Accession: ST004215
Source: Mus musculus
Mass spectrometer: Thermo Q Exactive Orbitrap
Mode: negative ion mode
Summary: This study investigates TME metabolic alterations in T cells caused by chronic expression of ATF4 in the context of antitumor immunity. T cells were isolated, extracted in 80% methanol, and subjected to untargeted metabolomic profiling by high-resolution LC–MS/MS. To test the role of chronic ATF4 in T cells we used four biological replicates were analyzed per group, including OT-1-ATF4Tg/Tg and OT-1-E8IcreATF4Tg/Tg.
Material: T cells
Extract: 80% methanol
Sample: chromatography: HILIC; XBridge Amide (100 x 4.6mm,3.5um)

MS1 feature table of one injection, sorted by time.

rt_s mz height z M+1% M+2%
962 115.0037 4.1e4 - - -
962 171.1390 3.8e4 - - -
962 108.0455 3.6e4 - - -
962 211.0917 3.0e4 - - -
963 134.0472 4.3e5 - - -
963 89.0472 2.8e5 - - -
963 130.1266 2.3e5 - - -
963 150.0311 6.2e4 - - -
963 137.9963 3.9e4 - - -
965 129.9337 4.7e4 - - -
965 265.0746 3.1e4 - - -
967 130.1047 1.0e5 - - -
967 234.0980 3.5e4 - - -
967 678.6676 3.1e4 - - -
967 185.1182 3.0e4 - - -
968 130.0706 1.2e5 - - -
968 90.0307 6.0e4 - - -
968 89.0374 5.1e4 - - -
968 228.1241 4.6e4 - - -
968 116.0795 4.0e4 - - -
970 89.0153 1.3e5 - - -
970 116.0772 7.2e4 - - -
970 295.1398 4.3e4 - - -
972 130.0824 5.4e5 - - -
972 131.0349 2.3e5 - - -
972 173.0932 5.8e4 - - -
972 205.0722 4.0e4 - - -
972 159.0298 3.6e4 - - -
972 120.0350 2.8e4 - - -
973 130.0512 3.4e5 - - -
973 119.0306 8.4e4 - - -
973 136.9910 4.3e4 - - -
973 243.0619 3.7e4 - - -
973 241.1192 3.2e4 - - -
973 92.0115 3.1e4 - - -
975 145.0507 2.5e5 - - -
975 201.1244 1.0e5 - - -
975 116.0382 6.3e4 - - -
975 173.1011 4.6e4 - - -
975 234.1076 3.9e4 - - -
975 574.6921 3.7e4 - - -
975 142.0409 3.5e4 - - -
975 260.9755 3.3e4 - - -
975 284.2673 3.2e4 - - -
975 129.0305 2.9e4 - - -
975 201.0879 2.8e4 - - -
977 89.0478 2.2e5 - - -
977 89.0028 2.1e5 - - -
977 119.0405 6.5e4 - - -
977 116.1061 5.6e4 - - -
977 164.0353 4.5e4 - - -
977 544.6792 3.5e4 - - -
978 152.0466 3.2e4 - - -
978 187.0420 2.8e4 - - -
980 116.0673 1.4e5 - - -
980 98.0245 1.2e5 - - -
980 157.0058 3.3e4 - - -
980 94.9719 3.1e4 - - -
982 144.0666 5.4e5 - - -
982 131.0349 2.2e5 - - -
982 131.0662 6.4e4 - - -
982 165.0670 5.1e4 - - -
982 187.0513 2.8e4 - - -
983 130.0827 5.1e5 - - -
983 131.0842 2.1e5 - - -
983 315.2539 2.8e4 - - -
983 129.0745 2.7e4 - - -
985 158.0458 4.5e4 - - -
985 103.0229 3.8e4 - - -
987 130.1044 8.9e4 - - -
987 338.9888 8.3e4 - - -
987 127.0012 7.9e4 - - -
987 99.0086 4.5e4 - - -
987 161.0568 4.2e4 - - -
987 123.0087 3.2e4 - - -
987 90.0189 3.1e4 - - -
989 129.0508 7.6e4 - - -
989 119.0697 3.8e4 - - -
989 170.9020 3.1e4 - - -
990 89.0468 2.7e5 - - -
990 250.9814 1.1e5 - - -
990 116.1051 7.2e4 - - -
990 130.1083 4.7e4 - - -
990 227.1035 3.8e4 - - -
990 199.0723 3.7e4 - - -
990 190.0507 3.2e4 - - -
990 138.0561 3.1e4 - - -
990 129.0951 3.0e4 - - -
992 130.0827 5.3e5 - - -
992 131.0349 2.4e5 - - -
992 129.0193 1.2e5 - - -
992 131.0661 7.0e4 - - -
992 388.9444 5.7e4 - - -
992 211.1087 4.1e4 - - -
992 149.0244 3.4e4 - - -
992 295.0252 3.3e4 - - -
994 92.0345 5.5e5 - - -
994 89.0349 1.2e5 - - -
994 116.0856 3.4e4 - - -
994 124.0511 3.3e4 - - -
